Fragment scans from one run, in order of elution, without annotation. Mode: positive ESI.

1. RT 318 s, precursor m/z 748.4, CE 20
- 89.1 , 90
- 103.1 , 38
- 133.1 , 65
- 147.1 , 32
- 191.1 , 32
- 299.1 , 134
- 301.1 , 1000
- 302.1 , 140

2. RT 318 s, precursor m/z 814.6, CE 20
- 87.1 , 338
- 89.1 , 1000
- 101.1 , 268
- 103.1 , 615
- 129.1 , 251
- 133.1 , 659
- 145.1 , 258
- 147.1 , 516
- 177.1 , 382
- 191.1 , 243

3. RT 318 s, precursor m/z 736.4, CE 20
- 87.0 , 147
- 89.1 , 1000
- 101.1 , 155
- 101.1 , 139
- 103.1 , 390
- 117.1 , 143
- 133.1 , 670
- 147.1 , 248
- 177.1 , 229
- 191.1 , 315

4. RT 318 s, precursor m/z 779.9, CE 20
- 87.1 , 226
- 89.1 , 1000
- 103.1 , 541
- 133.1 , 837
- 145.1 , 199
- 147.1 , 378
- 177.1 , 206
- 184.1 , 441
- 191.1 , 317
- 333.2 , 647

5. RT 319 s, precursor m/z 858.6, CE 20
- 87.1 , 326
- 89.1 , 815
- 101.1 , 304
- 103.1 , 465
- 133.1 , 890
- 147.1 , 517
- 177.1 , 291
- 432.3 , 343
- 450.3 , 1000
- 451.3 , 361

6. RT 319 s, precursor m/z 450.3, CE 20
- 76.0 , 92
- 158.1 , 76
- 321.3 , 76
- 339.3 , 165
- 414.3 , 1000
- 415.3 , 313
- 416.3 , 48
- 432.3 , 301
- 433.3 , 89
- 450.3 , 102

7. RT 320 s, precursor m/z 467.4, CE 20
- 76.0 , 44
- 158.1 , 39
- 321.3 , 37
- 339.3 , 106
- 414.3 , 1000
- 415.3 , 282
- 432.3 , 490
- 433.3 , 175
- 450.3 , 278
- 451.3 , 98

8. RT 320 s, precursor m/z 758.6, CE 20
- 87.0 , 78
- 87.1 , 89
- 89.1 , 463
- 103.1 , 163
- 133.1 , 370
- 147.1 , 182
- 177.1 , 149
- 184.1 , 751
- 191.1 , 118
- 758.6 , 1000

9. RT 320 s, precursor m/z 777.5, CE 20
- 87.0 , 217
- 87.1 , 249
- 89.1 , 1000
- 101.1 , 184
- 101.1 , 232
- 103.1 , 525
- 133.1 , 843
- 147.1 , 406
- 191.1 , 250
- 205.1 , 170

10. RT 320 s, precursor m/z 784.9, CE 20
- 87.0 , 213
- 89.1 , 1000
- 103.1 , 405
- 133.1 , 625
- 147.1 , 419
- 177.1 , 261
- 184.1 , 812
- 333.2 , 397
- 782.6 , 494
- 784.6 , 567

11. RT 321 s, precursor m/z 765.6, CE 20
- 87.1 , 215
- 89.1 , 1000
- 101.1 , 212
- 103.1 , 544
- 133.1 , 838
- 147.1 , 298
- 177.1 , 260
- 191.1 , 299
- 315.1 , 410
- 316.1 , 198

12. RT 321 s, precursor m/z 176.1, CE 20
- 72.1 , 491
- 87.0 , 1000

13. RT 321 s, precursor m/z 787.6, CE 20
- 89.1 , 1000
- 103.1 , 578
- 133.1 , 641
- 147.1 , 381
- 177.1 , 357
- 184.1 , 538
- 191.1 , 299
- 784.6 , 271
- 785.6 , 263
- 787.6 , 354

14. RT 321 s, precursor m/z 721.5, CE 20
- 87.0 , 146
- 87.1 , 138
- 89.1 , 1000
- 101.1 , 164
- 101.1 , 145
- 103.1 , 387
- 133.1 , 680
- 147.1 , 325
- 177.1 , 217
- 191.1 , 304

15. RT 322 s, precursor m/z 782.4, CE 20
- 89.1 , 1000
- 103.1 , 526
- 133.1 , 682
- 147.1 , 421
- 177.1 , 300
- 184.1 , 881
- 191.1 , 272
- 333.2 , 563
- 780.6 , 207
- 782.6 , 846

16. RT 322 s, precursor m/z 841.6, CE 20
- 89.1 , 1000
- 101.1 , 272
- 103.1 , 451
- 115.1 , 253
- 131.1 , 268
- 133.1 , 708
- 147.1 , 403
- 177.1 , 261
- 191.1 , 219
- 205.1 , 192

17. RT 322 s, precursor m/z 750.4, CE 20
- 89.1 , 92
- 103.1 , 59
- 133.1 , 77
- 147.1 , 46
- 299.1 , 138
- 301.1 , 1000
- 302.1 , 176
- 750.4 , 182

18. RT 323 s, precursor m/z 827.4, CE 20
- 87.0 , 219
- 87.1 , 172
- 89.1 , 1000
- 101.1 , 172
- 103.1 , 465
- 117.1 , 215
- 133.1 , 876
- 147.1 , 354
- 177.1 , 351
- 191.1 , 245

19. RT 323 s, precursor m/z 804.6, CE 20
- 73.0 , 173
- 89.1 , 995
- 101.1 , 190
- 101.1 , 227
- 103.1 , 610
- 117.1 , 216
- 133.1 , 1000
- 147.1 , 468
- 177.1 , 263
- 191.1 , 365

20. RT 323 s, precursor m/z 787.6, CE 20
- 89.1 , 1000
- 103.1 , 614
- 133.1 , 870
- 147.1 , 408
- 177.1 , 280
- 184.1 , 773
- 191.1 , 297
- 784.6 , 317
- 785.6 , 383
- 787.6 , 387

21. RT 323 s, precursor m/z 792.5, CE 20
- 87.0 , 180
- 87.1 , 174
- 89.1 , 1000
- 101.1 , 227
- 103.1 , 610
- 133.1 , 675
- 147.1 , 382
- 177.1 , 259
- 191.1 , 364
- 496.3 , 180

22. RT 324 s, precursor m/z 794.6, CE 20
- 87.1 , 247
- 89.1 , 1000
- 101.1 , 193
- 103.1 , 560
- 133.1 , 777
- 147.1 , 400
- 177.1 , 309
- 191.1 , 376
- 496.3 , 267
- 794.7 , 190

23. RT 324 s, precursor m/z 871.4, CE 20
- 87.1 , 256
- 89.1 , 762
- 101.1 , 256
- 103.1 , 415
- 133.1 , 563
- 145.1 , 241
- 147.1 , 397
- 191.1 , 283
- 450.3 , 1000
- 858.6 , 253

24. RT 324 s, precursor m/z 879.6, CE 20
- 89.1 , 1000
- 103.1 , 429
- 117.1 , 222
- 133.1 , 583
- 147.1 , 459
- 177.1 , 351
- 191.1 , 274
- 432.3 , 239
- 450.3 , 597
- 451.3 , 474

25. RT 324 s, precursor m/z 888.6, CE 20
- 87.1 , 423
- 89.1 , 921
- 103.1 , 309
- 117.1 , 242
- 133.1 , 1000
- 145.1 , 196
- 147.1 , 455
- 177.1 , 307
- 191.1 , 328
- 205.1 , 196

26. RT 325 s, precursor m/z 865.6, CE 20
- 87.1 , 302
- 89.1 , 982
- 101.1 , 244
- 103.1 , 681
- 115.1 , 298
- 129.1 , 245
- 133.1 , 1000
- 147.1 , 416
- 177.1 , 302
- 191.1 , 281

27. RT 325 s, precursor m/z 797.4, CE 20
- 87.0 , 206
- 89.1 , 1000
- 101.1 , 181
- 103.1 , 452
- 133.1 , 792
- 147.1 , 470
- 177.1 , 239
- 191.1 , 339
- 351.2 , 589
- 496.3 , 222

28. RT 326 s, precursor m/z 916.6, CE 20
- 414.3 , 65
- 432.3 , 177
- 450.3 , 1000
- 451.3 , 274
- 467.4 , 193
- 468.4 , 61
- 899.6 , 501
- 900.6 , 273
- 901.7 , 89
- 916.7 , 75

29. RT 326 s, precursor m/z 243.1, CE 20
- 69.1 , 369
- 84.0 , 411
- 130.1 , 1000

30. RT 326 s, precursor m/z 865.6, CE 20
- 87.1 , 205
- 89.1 , 1000
- 103.1 , 531
- 131.1 , 231
- 133.1 , 817
- 145.1 , 286
- 147.1 , 407
- 177.1 , 277
- 191.1 , 232
- 865.6 , 227

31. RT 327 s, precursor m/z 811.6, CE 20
- 87.1 , 195
- 89.1 , 1000
- 103.1 , 453
- 131.1 , 201
- 133.1 , 808
- 147.1 , 443
- 177.1 , 265
- 184.1 , 275
- 191.1 , 305
- 811.6 , 172

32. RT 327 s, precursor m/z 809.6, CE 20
- 87.1 , 195
- 89.1 , 1000
- 103.1 , 482
- 133.1 , 896
- 147.1 , 490
- 177.1 , 288
- 184.1 , 387
- 191.1 , 297
- 806.6 , 211
- 807.6 , 255

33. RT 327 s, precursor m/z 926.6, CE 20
- 87.1 , 240
- 89.1 , 723
- 101.1 , 208
- 103.1 , 330
- 131.1 , 226
- 133.1 , 624
- 147.1 , 229
- 478.2 , 1000
- 479.2 , 274
- 480.2 , 879

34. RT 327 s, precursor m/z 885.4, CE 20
- 87.1 , 248
- 89.1 , 1000
- 103.1 , 649
- 115.1 , 259
- 117.1 , 247
- 129.1 , 313
- 133.1 , 939
- 147.1 , 572
- 177.1 , 398
- 191.1 , 304

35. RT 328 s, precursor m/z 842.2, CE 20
- 87.1 , 281
- 89.1 , 1000
- 101.1 , 298
- 103.1 , 622
- 133.1 , 906
- 145.1 , 270
- 147.1 , 479
- 159.1 , 243
- 177.1 , 389
- 191.1 , 342

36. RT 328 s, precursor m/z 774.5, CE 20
- 87.0 , 199
- 87.1 , 178
- 89.1 , 1000
- 101.1 , 168
- 103.1 , 426
- 117.1 , 187
- 133.1 , 722
- 147.1 , 360
- 177.1 , 360
- 191.1 , 293

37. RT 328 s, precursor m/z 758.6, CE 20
- 89.1 , 206
- 101.1 , 57
- 103.1 , 118
- 133.1 , 225
- 147.1 , 107
- 159.1 , 54
- 177.1 , 82
- 184.1 , 810
- 191.1 , 77
- 758.6 , 1000

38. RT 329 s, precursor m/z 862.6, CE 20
- 87.1 , 268
- 89.1 , 1000
- 103.1 , 537
- 133.1 , 958
- 145.1 , 276
- 147.1 , 542
- 177.1 , 285
- 191.1 , 257
- 450.3 , 336
- 862.6 , 364

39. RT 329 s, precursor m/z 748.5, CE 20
- 89.1 , 164
- 103.1 , 71
- 133.1 , 136
- 147.1 , 60
- 177.1 , 40
- 191.1 , 43
- 299.1 , 274
- 300.1 , 63
- 301.1 , 1000
- 302.1 , 148

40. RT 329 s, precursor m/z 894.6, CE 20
- 89.1 , 48
- 103.1 , 41
- 133.1 , 50
- 147.1 , 32
- 414.3 , 261
- 432.3 , 448
- 433.3 , 33
- 450.3 , 1000
- 451.3 , 69

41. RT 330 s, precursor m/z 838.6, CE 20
- 87.1 , 280
- 89.1 , 1000
- 101.1 , 214
- 101.1 , 262
- 103.1 , 607
- 133.1 , 718
- 147.1 , 442
- 159.1 , 226
- 177.1 , 286
- 191.1 , 386

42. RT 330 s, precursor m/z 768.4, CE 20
- 89.1 , 1000
- 101.1 , 228
- 103.1 , 564
- 133.1 , 730
- 147.1 , 459
- 177.1 , 281
- 191.1 , 264
- 301.1 , 201
- 316.1 , 202
- 319.1 , 225

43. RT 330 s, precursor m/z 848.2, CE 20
- 87.0 , 245
- 87.1 , 385
- 89.1 , 836
- 103.1 , 505
- 133.1 , 1000
- 145.1 , 232
- 147.1 , 528
- 177.1 , 315
- 191.1 , 385
- 205.1 , 270

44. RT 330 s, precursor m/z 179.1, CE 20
- 105.0 , 1000

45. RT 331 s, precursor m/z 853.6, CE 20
- 87.0 , 239
- 87.1 , 277
- 89.1 , 1000
- 101.1 , 268
- 103.1 , 583
- 115.1 , 263
- 133.1 , 781
- 147.1 , 431
- 159.1 , 233
- 191.1 , 275

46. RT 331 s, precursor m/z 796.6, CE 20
- 89.1 , 1000
- 103.1 , 431
- 133.1 , 678
- 145.1 , 179
- 147.1 , 363
- 177.1 , 255
- 191.1 , 222
- 345.2 , 272
- 351.2 , 293
- 496.3 , 348

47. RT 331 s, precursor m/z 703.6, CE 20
- 89.1 , 130
- 103.1 , 69
- 133.1 , 160
- 147.1 , 70
- 177.1 , 49
- 184.1 , 1000
- 185.1 , 56
- 191.1 , 47
- 701.6 , 147
- 703.6 , 491

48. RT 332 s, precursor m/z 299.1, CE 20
- 255.1 , 388
- 271.1 , 192
- 299.1 , 1000

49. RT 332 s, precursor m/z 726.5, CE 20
- 87.1 , 160
- 89.1 , 1000
- 101.1 , 194
- 103.1 , 382
- 133.1 , 609
- 145.1 , 131
- 147.1 , 372
- 177.1 , 243
- 184.1 , 159
- 191.1 , 272

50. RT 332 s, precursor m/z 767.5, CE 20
- 89.1 , 1000
- 103.1 , 451
- 129.1 , 203
- 133.1 , 759
- 147.1 , 420
- 177.1 , 308
- 191.1 , 315
- 301.1 , 205
- 315.1 , 297
- 316.1 , 222

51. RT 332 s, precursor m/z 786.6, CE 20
- 89.1 , 550
- 103.1 , 315
- 133.1 , 639
- 147.1 , 306
- 177.1 , 172
- 184.1 , 986
- 191.1 , 178
- 783.6 , 167
- 784.6 , 809
- 786.6 , 1000

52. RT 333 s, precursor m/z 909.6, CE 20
- 87.1 , 293
- 89.1 , 808
- 101.1 , 248
- 103.1 , 350
- 133.1 , 716
- 147.1 , 395
- 177.1 , 227
- 450.3 , 298
- 464.2 , 1000
- 906.6 , 233

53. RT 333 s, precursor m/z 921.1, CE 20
- 89.1 , 1000
- 103.1 , 492
- 131.1 , 369
- 133.1 , 876
- 147.1 , 436
- 191.1 , 462
- 450.3 , 707
- 451.3 , 727
- 900.7 , 381
- 901.7 , 379

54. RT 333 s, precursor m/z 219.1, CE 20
- 116.1 , 1000

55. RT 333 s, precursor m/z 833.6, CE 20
- 87.1 , 230
- 89.1 , 1000
- 103.1 , 455
- 133.1 , 737
- 147.1 , 423
- 161.1 , 183
- 177.1 , 200
- 191.1 , 316
- 520.3 , 203
- 833.6 , 259

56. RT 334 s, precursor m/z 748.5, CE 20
- 89.1 , 411
- 103.1 , 197
- 133.1 , 353
- 147.1 , 221
- 177.1 , 139
- 191.1 , 107
- 299.1 , 370
- 300.1 , 108
- 301.1 , 1000
- 302.1 , 142

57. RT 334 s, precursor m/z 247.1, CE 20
- 246.2 , 1000

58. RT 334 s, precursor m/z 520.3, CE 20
- 104.1 , 586
- 184.1 , 1000
- 185.1 , 47
- 520.3 , 681

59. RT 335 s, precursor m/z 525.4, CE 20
- 86.1 , 37
- 104.1 , 682
- 105.1 , 60
- 184.1 , 1000
- 185.1 , 85
- 506.4 , 60
- 522.4 , 120
- 523.4 , 287
- 525.4 , 374

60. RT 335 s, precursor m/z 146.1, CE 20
- 69.0 , 55
- 84.1 , 58
- 86.1 , 1000
- 87.0 , 65
- 87.1 , 47
- 146.1 , 54

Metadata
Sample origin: Homo sapiens
MS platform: Bruker Impact II QqTOF
Study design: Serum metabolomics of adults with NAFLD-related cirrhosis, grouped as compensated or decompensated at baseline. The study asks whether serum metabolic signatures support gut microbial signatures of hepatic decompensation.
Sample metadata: material: serum; clinical group: compensated NAFLD-related cirrhosis; method: HILIC; SeQuant ZIC-pHILIC Column; Bruker Impact II QqTOF; chromatography: HILIC; SeQuant ZIC-pHILIC Column
Title: Cirrhosis-related metabolomics study
